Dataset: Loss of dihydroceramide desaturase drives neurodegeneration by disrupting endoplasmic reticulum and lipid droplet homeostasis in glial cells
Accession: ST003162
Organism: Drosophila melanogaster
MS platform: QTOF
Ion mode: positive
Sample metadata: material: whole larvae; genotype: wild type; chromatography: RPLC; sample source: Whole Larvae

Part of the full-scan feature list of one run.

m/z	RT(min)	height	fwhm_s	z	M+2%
239.225	2.25	1.0e4	44	-	-
228.269	2.25	6.7e3	4	1	-
458.348	2.25	2.6e3	4	1	-
191.164	2.25	1.7e3	4	-	-
220.935	2.25	5.2e3	85	-	-
256.227	2.25	3.7e3	4	1	-
275.186	2.25	2.2e3	5	-	-
228.232	2.26	3.6e3	4	-	-
582.246	2.27	2.0e3	4	-	-
285.291	2.28	5.0e3	4	1	-
456.835	2.28	1.4e3	42	-	-
1016.418	2.29	1.5e3	11	-	-
246.153	2.30	9.2e3	5	1	6
556.405	2.30	5.4e3	5	1	-
356.281	2.30	3.0e3	6	-	-
322.223	2.30	2.8e3	4	1	-
111.090	2.30	1.7e3	19	-	-
271.275	2.30	1.4e3	5	-	-
305.196	2.30	1.4e3	4	-	-
388.269	2.31	6.6e3	4	1	-
558.421	2.31	5.9e3	6	1	-
402.285	2.31	4.7e3	4	1	-
345.202	2.31	4.1e3	4	1	-
512.344	2.31	4.0e3	5	1	-
594.844	2.31	2.5e3	33	-	-
230.248	2.31	1.6e3	4	-	-
359.219	2.31	1.6e3	5	-	-
147.076	2.32	9.1e3	29	-	-
229.144	2.32	2.4e3	4	-	-
55.018	2.32	2.1e3	5	-	-
171.102	2.32	1.5e3	4	-	-
374.254	2.33	2.5e3	4	-	-
440.862	2.33	2.0e3	45	-	-
369.259	2.33	2.0e3	20	-	-
285.206	2.33	1.8e3	6	-	-
127.073	2.34	3.6e3	39	-	-
158.154	2.34	3.0e3	5	-	-
484.348	2.34	2.8e3	5	1	-
314.196	2.34	1.6e3	5	-	-
310.258	2.35	2.1e3	5	-	-
